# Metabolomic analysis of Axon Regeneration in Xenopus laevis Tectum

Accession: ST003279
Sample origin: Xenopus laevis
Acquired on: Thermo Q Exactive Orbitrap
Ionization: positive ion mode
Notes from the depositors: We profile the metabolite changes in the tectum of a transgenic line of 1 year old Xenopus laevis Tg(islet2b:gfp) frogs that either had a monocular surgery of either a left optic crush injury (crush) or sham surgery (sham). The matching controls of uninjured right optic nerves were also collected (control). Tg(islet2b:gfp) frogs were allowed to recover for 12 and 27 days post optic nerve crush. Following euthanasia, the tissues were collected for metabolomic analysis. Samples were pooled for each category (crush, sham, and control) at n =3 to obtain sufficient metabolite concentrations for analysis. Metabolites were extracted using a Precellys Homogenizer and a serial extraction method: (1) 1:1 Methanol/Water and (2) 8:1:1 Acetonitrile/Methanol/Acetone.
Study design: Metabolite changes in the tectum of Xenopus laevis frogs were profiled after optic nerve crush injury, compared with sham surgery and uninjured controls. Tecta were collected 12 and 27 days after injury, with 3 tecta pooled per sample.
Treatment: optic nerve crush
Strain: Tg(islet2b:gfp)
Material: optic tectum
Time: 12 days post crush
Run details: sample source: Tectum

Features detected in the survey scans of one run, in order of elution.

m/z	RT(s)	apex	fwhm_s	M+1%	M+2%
83.056	263	2.5e5	10	-	-
254.159	265	4.9e5	28	-	-
139.086	265	4.7e5	16	-	-
131.081	265	4.2e5	21	-	-
521.333	265	3.2e5	7	30	26
222.054	265	3.1e5	27	-	-
157.097	265	2.2e5	23	-	-
278.066	265	2.2e5	6	-	-
165.050	265	1.3e5	13	-	-
296.209	265	1.3e5	5	-	-
441.330	265	8.1e4	12	-	-
211.130	265	8.0e4	24	-	-
140.094	265	7.7e4	26	-	-
236.129	265	7.0e4	19	-	-
335.129	265	6.8e4	20	-	-
196.003	266	6.5e5	7	7	-
205.096	266	4.7e5	22	-	-
134.117	266	4.2e5	21	-	-
485.357	266	2.8e5	12	28	-
237.030	266	2.2e5	20	-	-
225.071	266	1.8e5	21	-	-
130.122	266	1.7e5	31	-	-
169.133	266	1.5e5	34	-	-
206.077	266	1.1e5	12	-	-
171.112	266	1.1e5	18	-	-
212.985	266	1.1e5	21	-	-
135.091	266	8.9e4	31	-	-
125.071	266	8.9e4	49	-	-
130.105	266	7.8e4	43	-	-
402.232	266	7.5e4	20	-	-
254.140	266	7.1e4	9	-	-
124.097	267	1.9e5	113	-	-
160.096	267	1.8e5	34	-	-
108.081	267	7.6e4	66	-	-
156.138	268	2.3e5	85	-	-
85.040	268	6.8e4	132	-	-
134.081	269	2.8e5	21	-	-
84.058	270	6.0e5	4	-	-
206.102	270	2.0e5	22	-	-
89.079	270	1.4e5	25	-	-
176.091	270	1.3e5	24	-	-
79.990	271	4.9e5	10	-	-
178.107	271	2.3e5	34	-	-
112.076	271	1.0e5	69	-	-
132.080	271	9.5e4	86	-	-
82.066	272	1.5e5	50	-	-
81.046	272	1.2e5	9	-	-
74.098	272	1.1e5	12	-	-
95.062	272	9.2e4	7	-	-
85.076	273	2.8e5	41	-	-
104.079	273	2.6e5	7	-	-
104.096	273	2.6e5	5	-	-
302.195	273	1.5e5	20	-	-
256.024	273	1.0e5	27	-	-
200.996	273	8.0e4	16	-	-
241.049	275	9.1e5	27	8	-
79.990	275	5.6e5	4	-	-
181.028	275	3.9e5	26	-	-
83.056	276	2.2e5	6	-	-
146.081	276	8.3e4	31	-	-
83.047	276	7.1e4	6	-	-
125.107	277	5.4e5	21	-	-
148.113	277	3.6e5	5	-	-
336.273	277	2.0e5	4	-	-
196.144	277	1.8e5	18	-	-
75.094	277	1.4e5	5	-	-
198.136	277	1.3e5	4	-	-
278.568	277	9.9e4	17	-	-
107.060	277	9.8e4	104	-	-
261.130	277	8.1e4	13	-	-
120.081	278	2.1e5	22	-	-
124.075	278	1.8e5	18	-	-
199.000	278	1.6e5	9	-	-
200.022	278	1.6e5	28	-	-
260.043	278	1.3e5	17	-	-
87.705	278	9.6e4	16	-	-
85.067	278	9.5e4	22	-	-
167.012	278	8.1e4	7	-	-
207.112	279	1.4e5	23	-	-
79.990	281	6.8e5	6	-	-
104.079	281	2.7e5	5	-	-
96.064	283	5.2e5	27	-	-
216.195	283	6.9e4	16	-	-
207.206	284	7.2e5	5	14	-
243.183	284	6.7e5	5	-	-
332.330	284	5.9e5	6	-	-
253.211	284	3.2e5	6	-	-
196.205	284	3.0e5	5	-	-
173.128	284	3.0e5	7	-	-
114.111	284	2.4e5	7	-	-
336.273	284	2.3e5	6	-	-
120.102	284	2.1e5	25	-	-
245.180	284	2.0e5	6	-	-
261.130	284	2.0e5	3	-	-
532.382	284	1.6e5	7	-	-
300.325	284	1.6e5	7	-	-
130.097	284	1.4e5	8	-	-
148.133	284	1.4e5	6	-	-
664.460	284	1.2e5	5	-	-
203.995	284	1.2e5	7	-	-
87.701	284	1.2e5	4	-	-
305.156	284	1.0e5	7	-	-
87.705	284	1.0e5	6	-	-
101.108	284	1.0e5	8	-	-
87.703	284	1.0e5	3	-	-
133.105	284	9.5e4	7	-	-
331.208	284	8.7e4	6	-	-
79.990	285	8.1e5	7	-	-
104.136	285	6.7e5	5	-	-
298.309	285	3.4e5	6	-	-
313.197	285	1.3e5	7	-	-
108.068	285	1.2e5	22	-	-
198.136	285	1.0e5	6	-	-
488.356	285	9.5e4	6	-	-
104.135	287	7.6e5	4	-	-
104.113	287	5.6e5	5	-	-
104.101	287	4.9e5	7	-	-
104.099	287	4.4e5	8	-	-
104.114	287	3.3e5	5	-	-
164.128	287	8.5e4	6	-	-
324.150	287	7.0e4	23	-	-
101.091	287	6.9e4	9	-	-
87.708	287	6.8e4	6	-	-
71.024	288	4.9e5	27	-	-
72.081	288	2.2e5	16	-	-
227.033	288	1.3e5	35	-	-
182.128	288	7.1e4	8	-	-
77.071	289	2.1e5	38	-	-
206.102	289	1.6e5	12	-	-
112.076	289	9.0e4	15	-	-
90.092	291	8.1e5	59	-	-
208.117	291	4.4e5	40	13	-
101.071	291	4.1e5	141	-	-
122.096	291	3.4e5	23	7	-
168.122	291	1.9e5	16	-	-
240.143	291	1.7e5	25	-	-
81.048	291	9.1e4	7	-	-
238.128	291	8.2e4	20	-	-
336.309	291	8.1e4	15	-	-
76.076	291	7.8e4	35	-	-
192.122	291	7.8e4	36	-	-
136.075	291	7.7e4	6	-	-
132.080	291	6.9e4	23	-	-
104.071	292	1.3e5	16	-	-
108.081	292	8.1e4	23	-	-
105.104	293	8.0e5	4	-	-
116.107	294	9.0e5	4	-	-
83.066	294	7.4e4	7	-	-
107.090	295	7.2e4	18	-	-
83.063	296	1.4e5	6	-	-
83.069	296	8.3e4	7	-	-
151.096	296	7.0e4	13	-	-
116.107	297	8.3e5	15	-	-
133.105	297	1.6e5	9	-	-
124.112	297	1.1e5	15	-	-
212.148	298	5.1e5	18	-	-
206.102	298	1.2e5	12	-	-
243.183	302	2.8e5	5	14	28
256.299	302	2.8e5	14	-	-
176.164	302	2.0e5	14	-	-
207.206	302	1.9e5	4	-	-
278.066	302	1.4e5	4	-	-
96.922	302	1.2e5	10	-	-
233.078	302	1.1e5	7	-	-
112.896	302	1.1e5	13	-	-
313.197	302	1.0e5	4	-	-
300.325	302	1.0e5	12	-	-
85.076	302	8.9e4	6	-	-
323.224	303	4.7e5	12	-	-
179.148	303	3.8e5	15	-	-
137.118	303	2.5e5	17	-	-
265.111	303	2.2e5	5	-	-
122.924	303	1.2e5	4	-	-
253.211	303	1.1e5	5	-	-
289.140	303	1.1e5	6	-	-
103.087	303	9.4e4	17	-	-
121.016	304	4.9e5	13	6	9
83.063	305	6.8e4	12	-	-
104.078	306	1.4e5	6	-	-
174.937	306	9.6e4	8	-	-
104.134	306	9.3e4	8	-	-
83.062	307	3.2e5	5	-	-
134.081	307	2.3e5	14	-	-
136.050	307	2.2e5	8	-	-
167.154	307	8.6e4	15	-	-
232.896	307	7.1e4	12	-	-
90.977	308	3.2e5	5	-	-
121.974	308	1.6e5	12	-	-
106.951	308	1.6e5	5	-	-
150.058	308	1.0e5	9	-	-
104.992	308	8.0e4	4	-	-
144.101	308	7.2e4	21	-	-
182.085	308	6.9e4	8	-	-
90.977	315	4.9e5	4	-	-
104.109	315	2.4e5	4	-	-
166.107	316	8.3e5	5	5	6
210.133	316	6.3e5	5	-	-
116.107	316	4.6e5	5	-	-
273.166	316	4.4e5	4	13	-
217.104	316	2.6e5	4	8	-
81.988	316	2.5e5	5	-	-
313.198	316	2.0e5	4	17	-
215.125	316	1.9e5	5	-	-
255.156	316	1.7e5	4	-	-
256.299	316	1.7e5	4	-	-
304.299	316	1.6e5	4	24	-
298.310	316	1.5e5	4	22	-
196.206	316	1.4e5	4	20	-
106.039	316	1.3e5	12	-	-
242.925	316	1.3e5	5	-	-
176.164	316	1.2e5	4	-	-
114.111	316	1.1e5	4	-	-
265.111	316	1.0e5	4	-	-
278.066	316	8.3e4	4	-	-
318.291	316	8.2e4	4	-	-
85.076	316	7.5e4	6	-	-
158.964	317	6.3e5	5	-	-
203.223	317	5.5e5	3	9	-
111.092	317	4.7e5	4	6	-
172.979	317	3.0e5	5	-	-
122.081	317	2.6e5	5	-	-
80.948	317	2.0e5	3	-	-
332.330	317	1.6e5	5	-	-
106.951	317	1.1e5	5	-	-
233.078	317	8.1e4	5	-	-
158.964	321	5.0e5	4	-	-
118.123	321	4.7e5	6	-	-
273.166	321	3.3e5	7	14	-
172.979	321	2.5e5	7	-	-
116.107	321	2.4e5	6	-	-
111.092	321	2.4e5	5	-	-
217.104	321	2.1e5	6	-	-
203.222	321	2.0e5	7	-	-
97.076	321	1.9e5	3	-	-
88.076	321	1.9e5	5	-	-
313.197	321	1.8e5	5	-	-
256.299	321	1.6e5	6	-	-
80.948	321	1.4e5	4	-	-
125.107	321	1.3e5	6	-	-
304.299	321	1.2e5	6	-	-
332.330	321	1.1e5	6	32	-
298.310	321	1.1e5	5	-	-
196.205	321	1.1e5	6	23	-
130.159	321	9.9e4	6	-	-
202.180	321	9.1e4	6	-	-
176.164	321	7.9e4	6	-	-
196.144	321	7.1e4	7	-	-
87.092	322	8.0e5	4	6	-
121.016	322	3.1e5	4	-	-
82.053	322	3.0e5	9	8	-
106.086	322	3.0e5	5	-	-
116.071	322	2.6e5	6	9	-
81.988	322	2.5e5	4	-	-
215.125	322	2.4e5	7	10	-
255.156	322	2.2e5	6	11	-
115.123	322	1.7e5	4	-	-
146.068	322	1.7e5	4	-	-
100.087	322	1.5e5	4	-	-
106.039	322	1.3e5	4	-	-
118.086	322	1.3e5	6	-	-
173.029	322	1.2e5	6	-	-
323.224	322	1.1e5	5	-	-
121.974	322	1.1e5	6	-	-
242.925	322	1.1e5	7	-	-
214.005	322	1.0e5	7	-	-
114.128	322	9.2e4	4	-	-
141.138	322	9.0e4	4	-	-
179.148	322	8.9e4	6	-	-
265.111	322	7.7e4	5	-	-
129.102	322	7.6e4	4	-	-
278.066	322	7.5e4	4	-	-
173.078	322	7.5e4	6	-	-
71.024	322	6.9e4	6	-	-
174.938	322	6.8e4	6	-	-
132.003	323	8.1e5	5	4	-
226.951	323	5.8e5	7	3	-
240.966	323	2.8e5	7	-	-
199.990	323	1.6e5	6	-	-
216.922	323	1.0e5	5	-	-
232.115	324	4.9e5	7	9	-
210.133	324	3.7e5	3	-	-
158.964	324	3.5e5	3	-	-
146.018	324	2.0e5	6	-	-
113.107	334	8.0e5	4	7	-
226.951	334	8.0e5	7	-	-
158.964	334	6.4e5	4	2	-
138.122	334	5.1e5	4	-	-
95.061	334	4.8e5	4	5	-
232.115	334	4.7e5	4	9	-
106.046	334	4.5e5	4	-	-
166.107	334	4.1e5	4	6	8
81.045	334	4.0e5	4	-	-
273.166	334	3.9e5	7	-	-
100.112	334	3.6e5	4	6	-
123.079	334	3.4e5	4	-	-
118.123	334	3.3e5	4	-	-
210.133	334	3.2e5	4	8	-
106.086	334	3.1e5	4	-	-
172.979	334	3.1e5	4	-	-
116.071	334	3.1e5	4	5	-
144.982	334	3.0e5	4	-	-
203.222	334	2.5e5	4	11	-
215.125	334	2.3e5	4	10	-
217.104	334	2.1e5	4	-	-
122.081	334	1.9e5	4	-	-
255.156	334	1.8e5	4	15	-
111.092	334	1.8e5	4	-	-
88.076	334	1.8e5	4	-	-
102.092	334	1.8e5	4	-	-
97.076	334	1.7e5	4	-	-
308.953	334	1.7e5	4	6	-
116.107	334	1.6e5	4	-	-
97.040	334	1.5e5	4	-	-
132.102	334	1.3e5	4	-	-
222.169	334	1.3e5	4	-	-
256.299	334	1.2e5	4	20	-
146.980	334	1.2e5	4	-	-
90.092	334	1.1e5	4	-	-
332.330	334	1.0e5	4	27	-
304.299	334	1.0e5	7	22	-
118.086	334	9.3e4	4	-	-
82.053	334	9.2e4	4	-	-
182.086	334	8.9e4	4	-	-
125.107	334	8.7e4	4	-	-
298.310	334	8.6e4	4	20	-
174.938	334	8.4e4	4	-	-
106.951	334	8.3e4	4	-	-
376.941	334	8.0e4	7	-	-
130.159	334	8.0e4	4	-	-
250.201	334	7.8e4	4	-	-
196.205	334	7.7e4	7	23	-
135.003	334	7.5e4	4	-	-
323.224	334	7.4e4	4	-	-
196.144	334	7.4e4	4	-	-
126.102	334	7.3e4	5	-	-
138.066	334	7.2e4	4	-	-
114.128	334	6.9e4	4	-	-
79.990	335	9.3e5	5	2	8
87.092	335	1.5e5	3	-	-
121.016	335	1.2e5	4	-	-
74.097	339	9.1e5	4	-	-
113.107	341	4.1e5	4	-	-
158.964	341	3.9e5	4	-	-
90.977	341	3.5e5	4	-	-
79.990	341	2.9e5	8	-	-
83.061	341	2.8e5	9	-	-
313.197	341	2.7e5	4	16	-
75.100	341	2.3e5	4	-	-
118.123	341	1.7e5	4	-	-
242.925	341	1.6e5	4	-	-
294.938	341	1.6e5	4	-	-
210.133	341	1.5e5	3	-	-
106.086	341	1.4e5	4	3	-
116.107	341	1.3e5	4	-	-
304.299	341	1.1e5	4	23	-
256.299	341	1.0e5	4	19	-
298.310	341	8.7e4	4	23	-
362.925	341	7.0e4	4	-	-
105.110	346	7.0e5	6	-	-
132.003	346	1.4e5	5	-	-
255.156	346	9.9e4	4	15	-
104.109	346	9.2e4	5	-	-
304.299	346	8.8e4	4	25	-
256.299	346	8.6e4	7	17	-
215.125	346	7.8e4	4	-	-
144.982	346	7.8e4	4	-	-
104.109	346	7.6e4	5	-	-
298.309	346	6.8e4	4	20	-
226.951	349	1.3e5	9	-	-
74.097	355	7.5e5	10	-	-
102.091	357	7.9e4	6	-	-
105.042	368	3.8e5	5	-	-
79.990	371	9.4e4	7	-	-
83.061	371	9.3e4	6	5	-
102.091	371	8.3e4	7	6	6
74.097	372	2.6e5	6	-	-
113.107	372	7.7e4	7	-	-
104.107	373	8.1e5	5	-	-
79.990	385	9.8e4	3	-	-
102.091	385	7.7e4	5	-	-
104.107	390	8.5e5	7	1	-
104.107	392	4.1e5	4	1	1
74.097	394	2.4e5	9	4	-
105.110	394	1.1e5	8	3	-
102.091	394	9.4e4	8	5	-
79.990	394	9.3e4	6	-	-
83.061	394	7.2e4	6	-	-
284.330	399	3.2e5	10	20	2
284.330	407	4.7e5	5	20	2
113.107	407	7.0e4	4	-	-
74.097	411	1.3e5	7	-	-
105.110	411	7.8e4	4	4	-
104.107	413	8.1e5	5	3	-
104.107	419	6.5e5	8	1	1
284.330	421	2.5e5	5	19	-
102.091	421	1.0e5	4	5	-
79.990	421	8.9e4	4	-	-
104.107	425	6.9e5	4	-	-
284.330	426	4.1e5	4	20	2
104.107	427	7.5e5	4	-	-
